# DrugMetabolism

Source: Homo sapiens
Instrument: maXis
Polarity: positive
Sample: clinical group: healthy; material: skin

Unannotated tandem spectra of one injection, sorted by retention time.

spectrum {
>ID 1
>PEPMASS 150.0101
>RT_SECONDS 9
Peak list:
- 105.0304 999
- 109.0795 195
- 116.9607 220
- 128.0019 144
- 131.9260 152
- 150.0116 432
}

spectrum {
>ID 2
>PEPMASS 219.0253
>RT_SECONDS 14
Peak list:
- 140.0172 84
- 147.0113 128
- 150.0122 86
- 159.0497 71
- 177.0243 150
- 190.0593 93
- 195.0114 95
- 203.0471 112
- 209.0473 66
- 219.0223 999
}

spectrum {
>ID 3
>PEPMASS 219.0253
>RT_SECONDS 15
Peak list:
- 86.0935 71
- 119.0403 51
- 127.0341 61
- 133.0264 54
- 156.0448 54
- 179.0117 56
- 184.0591 66
- 191.0217 54
- 202.0570 66
- 219.0252 999
}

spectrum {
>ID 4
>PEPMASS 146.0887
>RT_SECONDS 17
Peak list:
- 86.0551 199
- 87.0368 82
- 97.0239 88
- 98.9756 61
- 104.0681 59
- 107.0168 78
- 126.0305 84
- 127.0447 69
- 130.0443 189
- 146.0901 999
}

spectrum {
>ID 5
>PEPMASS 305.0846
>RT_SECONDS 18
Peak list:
- 113.0246 69
- 125.0242 63
- 190.9781 58
- 191.0189 79
- 223.1006 58
- 226.0417 56
- 260.9564 48
- 288.9778 68
- 303.1085 64
- 305.0836 999
}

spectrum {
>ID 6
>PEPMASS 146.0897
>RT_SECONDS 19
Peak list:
- 84.0411 83
- 86.0537 38
- 87.0372 41
- 104.0676 79
- 118.0323 22
- 128.0811 113
- 129.0524 31
- 131.0353 22
- 137.0036 24
- 146.0896 999
}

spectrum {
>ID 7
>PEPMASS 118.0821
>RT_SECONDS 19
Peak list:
- 91.0174 78
- 100.9364 61
- 101.0147 93
- 101.0451 87
- 109.0277 58
- 118.0832 999
}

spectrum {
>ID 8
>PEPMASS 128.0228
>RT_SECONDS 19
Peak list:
- 84.0376 999
- 91.0200 264
- 100.9251 165
- 101.1233 173
- 110.9728 190
- 111.0383 231
- 128.0210 446
}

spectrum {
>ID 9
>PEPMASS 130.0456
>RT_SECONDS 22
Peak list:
- 84.0398 399
- 86.0932 39
- 97.0044 18
- 100.9399 27
- 100.9847 24
- 102.9617 35
- 113.0150 23
- 119.0146 23
- 127.0348 18
- 130.0464 999
}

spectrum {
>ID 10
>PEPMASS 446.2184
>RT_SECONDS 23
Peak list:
- 86.0912 152
- 132.0985 999
- 133.0991 65
- 135.0883 24
- 149.0567 109
- 182.0801 29
- 233.0739 36
- 249.0219 22
- 249.1216 22
- 354.1121 23
}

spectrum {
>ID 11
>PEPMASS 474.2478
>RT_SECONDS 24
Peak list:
- 86.0916 92
- 127.0385 77
- 132.0980 999
- 163.0746 172
- 233.0853 102
- 254.0572 75
- 291.0533 77
- 315.1124 102
- 337.1023 346
- 338.0940 75
}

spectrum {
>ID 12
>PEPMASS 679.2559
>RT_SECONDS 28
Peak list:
- 267.1128 83
- 321.9780 65
- 337.1059 799
- 338.1118 153
- 365.1367 999
- 366.1410 299
- 393.9737 70
- 436.9743 70
- 462.0452 72
- 536.0161 65
}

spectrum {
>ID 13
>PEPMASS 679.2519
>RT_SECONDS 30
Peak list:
- 130.0840 75
- 315.8752 69
- 337.1017 491
- 338.1151 182
- 365.1364 999
- 366.1010 75
- 366.1396 153
- 413.9781 82
- 442.9794 71
- 622.0281 80
}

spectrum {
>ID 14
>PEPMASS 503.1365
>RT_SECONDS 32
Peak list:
- 173.0944 76
- 177.0161 91
- 271.0482 99
- 289.0318 105
- 329.9827 74
- 340.0685 93
- 341.0852 258
- 354.0170 96
- 363.0618 79
- 503.1399 999
}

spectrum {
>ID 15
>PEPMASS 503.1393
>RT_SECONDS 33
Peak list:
- 163.0457 83
- 189.0069 83
- 189.1283 77
- 255.0430 91
- 257.0025 83
- 325.1042 146
- 340.0763 188
- 341.0794 295
- 371.0339 97
- 503.1355 999
}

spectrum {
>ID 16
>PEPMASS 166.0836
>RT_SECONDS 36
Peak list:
- 103.0509 48
- 120.0764 999
- 125.9829 80
- 131.0478 77
- 144.0934 54
- 145.0267 58
- 149.0580 64
- 154.0064 39
- 163.0249 102
- 166.0830 674
}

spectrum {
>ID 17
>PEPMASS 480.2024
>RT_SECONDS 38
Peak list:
- 120.0754 95
- 135.0495 62
- 149.0489 55
- 166.0838 999
- 167.0857 161
- 298.1440 53
- 332.0843 46
- 337.1114 192
- 407.0482 79
- 422.8643 62
}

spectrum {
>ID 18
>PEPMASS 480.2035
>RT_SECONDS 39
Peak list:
- 120.0767 166
- 166.0840 999
- 167.0956 145
- 324.4017 65
- 337.1110 159
- 347.0341 90
- 361.0150 63
- 379.4631 63
- 408.4909 63
- 458.8258 57
}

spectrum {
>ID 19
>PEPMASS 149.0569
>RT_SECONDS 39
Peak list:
- 105.0314 145
- 131.0440 100
- 149.0569 999
}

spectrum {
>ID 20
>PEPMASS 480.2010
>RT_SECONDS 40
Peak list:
- 120.0759 298
- 149.0515 93
- 166.0844 999
- 167.0839 148
- 251.0284 93
- 326.0156 77
- 337.1031 260
- 337.9061 126
- 357.9611 79
- 423.0584 126
}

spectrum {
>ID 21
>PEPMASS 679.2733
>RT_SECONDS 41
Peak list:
- 262.0893 52
- 337.1063 476
- 339.1143 64
- 365.1361 999
- 365.1895 84
- 366.1414 280
- 477.9567 58
- 496.3422 56
- 589.0775 68
- 593.2116 62
}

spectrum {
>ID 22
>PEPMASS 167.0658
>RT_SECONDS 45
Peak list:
- 84.9560 269
- 111.0166 52
- 120.0729 119
- 133.9763 64
- 141.0517 44
- 143.9936 131
- 151.0182 50
- 157.0448 56
- 164.9853 50
- 167.0654 999
}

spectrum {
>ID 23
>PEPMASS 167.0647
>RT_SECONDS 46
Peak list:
- 84.9543 245
- 105.0239 92
- 120.0764 145
- 125.9838 135
- 126.9850 94
- 143.9983 67
- 145.0419 57
- 152.0398 67
- 162.0035 59
- 167.0652 999
}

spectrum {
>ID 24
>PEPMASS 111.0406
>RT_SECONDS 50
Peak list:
- 83.0431 59
- 86.9985 70
- 97.0032 70
- 106.0082 65
- 111.0408 999
}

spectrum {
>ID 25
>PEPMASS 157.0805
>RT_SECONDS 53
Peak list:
- 134.0322 230
- 137.0218 145
- 138.0885 60
- 139.0367 65
- 139.1095 65
- 139.9969 63
- 150.9866 77
- 154.0472 70
- 155.0290 70
- 157.0822 999
}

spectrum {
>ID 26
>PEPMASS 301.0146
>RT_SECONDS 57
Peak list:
- 151.0268 62
- 185.0806 71
- 186.0894 139
- 221.0105 57
- 221.0564 999
- 223.0513 210
- 226.9871 57
- 238.9301 59
- 245.0741 57
- 255.1541 78
}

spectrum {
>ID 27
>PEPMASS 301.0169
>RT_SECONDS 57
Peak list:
- 109.0214 35
- 170.1297 35
- 181.0392 35
- 185.0894 94
- 186.0871 320
- 219.0417 51
- 221.0578 999
- 222.0636 199
- 223.0589 98
- 301.0184 194
}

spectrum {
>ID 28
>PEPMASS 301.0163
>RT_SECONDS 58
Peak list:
- 174.8921 35
- 185.0824 61
- 186.0862 126
- 187.0903 42
- 197.9656 31
- 204.0316 90
- 221.0581 999
- 222.0576 97
- 223.0528 188
- 301.0168 175
}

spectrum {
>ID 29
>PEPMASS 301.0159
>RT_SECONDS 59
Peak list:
- 107.0559 56
- 157.0863 65
- 169.0460 42
- 185.0806 191
- 186.0887 194
- 204.0315 51
- 221.0562 999
- 222.0612 254
- 223.0545 207
- 301.0179 227
}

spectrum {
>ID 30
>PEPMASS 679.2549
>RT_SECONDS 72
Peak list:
- 337.1023 416
- 338.1068 138
- 365.0858 58
- 365.1374 999
- 366.1075 103
- 366.1421 353
- 367.1429 121
- 371.3618 69
- 519.1201 58
- 555.2910 82
}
